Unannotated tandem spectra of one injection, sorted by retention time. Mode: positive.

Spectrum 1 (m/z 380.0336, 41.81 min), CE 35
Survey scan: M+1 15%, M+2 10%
x:311.9832, height:100

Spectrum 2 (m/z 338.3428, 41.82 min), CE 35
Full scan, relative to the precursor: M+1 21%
x:321.3276, height:100; x:226.2832, height:7; x:268.1971, height:6; x:135.1695, height:5; x:163.1732, height:5; x:254.2784, height:4; x:282.2642, height:4; x:191.2312, height:4; x:212.2074, height:4; x:184.1945, height:4

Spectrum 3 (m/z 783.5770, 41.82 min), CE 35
x:502.4877, height:100; x:558.8438, height:69; x:503.2209, height:55; x:554.2517, height:43; x:709.3193, height:33; x:655.1029, height:29; x:600.6074, height:23; x:698.4493, height:22; x:614.5555, height:21; x:455.6699, height:17

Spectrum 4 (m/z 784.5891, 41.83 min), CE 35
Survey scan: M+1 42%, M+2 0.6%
x:504.3739, height:100; x:502.5267, height:82; x:520.4690, height:75; x:522.3754, height:70; x:503.5396, height:50; x:601.6283, height:28; x:655.4576, height:22; x:752.7222, height:20; x:739.5324, height:20; x:656.2219, height:14

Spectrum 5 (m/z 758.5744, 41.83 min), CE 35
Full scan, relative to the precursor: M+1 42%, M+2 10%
x:478.4908, height:100; x:496.3370, height:92; x:502.4124, height:72; x:520.2477, height:20; x:573.4373, height:14; x:617.7870, height:12; x:699.2762, height:12; x:600.5925, height:11; x:507.3232, height:9; x:568.8729, height:9

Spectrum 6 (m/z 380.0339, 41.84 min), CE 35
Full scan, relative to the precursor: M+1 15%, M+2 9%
x:311.8869, height:100

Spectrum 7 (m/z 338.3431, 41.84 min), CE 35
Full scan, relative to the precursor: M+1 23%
x:321.2415, height:100; x:303.2698, height:77; x:240.2399, height:7; x:268.3087, height:7; x:226.2326, height:6; x:135.0981, height:6; x:198.2520, height:5; x:191.2474, height:5; x:184.2094, height:4; x:212.1924, height:4

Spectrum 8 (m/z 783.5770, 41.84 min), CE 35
x:502.3945, height:100; x:503.4565, height:66; x:520.3202, height:44; x:455.2698, height:31; x:521.3232, height:29; x:479.5612, height:21; x:476.6551, height:20; x:611.5489, height:19; x:600.3000, height:19; x:702.0717, height:18

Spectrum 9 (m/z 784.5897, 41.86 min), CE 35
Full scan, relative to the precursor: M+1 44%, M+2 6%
x:502.2485, height:100; x:520.4707, height:91; x:522.2481, height:56; x:643.2076, height:43; x:504.4175, height:33; x:546.1190, height:29; x:599.3024, height:13; x:752.7609, height:13; x:724.2122, height:10; x:763.1245, height:10

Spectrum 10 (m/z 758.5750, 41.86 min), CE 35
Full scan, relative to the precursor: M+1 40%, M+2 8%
x:502.2690, height:100; x:496.4564, height:39; x:575.4926, height:26; x:660.4357, height:23; x:478.4050, height:15; x:573.6169, height:12; x:519.9518, height:11; x:740.7275, height:5; x:293.2799, height:5; x:588.9615, height:4

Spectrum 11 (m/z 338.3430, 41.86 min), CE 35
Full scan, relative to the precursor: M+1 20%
x:321.3177, height:100; x:303.3120, height:69; x:226.2668, height:8; x:254.3101, height:7; x:268.3323, height:6; x:163.1889, height:6; x:135.1335, height:5; x:205.2046, height:4

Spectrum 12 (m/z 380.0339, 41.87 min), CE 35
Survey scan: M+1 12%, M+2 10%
x:311.9785, height:100

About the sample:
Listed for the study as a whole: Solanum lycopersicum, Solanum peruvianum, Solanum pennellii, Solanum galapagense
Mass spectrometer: LTQ-FT (Thermo Fisher Scientific)
Sample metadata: cultivar: Furikoma; tissue: fruit; organism: Solanum lycopersicum
Project: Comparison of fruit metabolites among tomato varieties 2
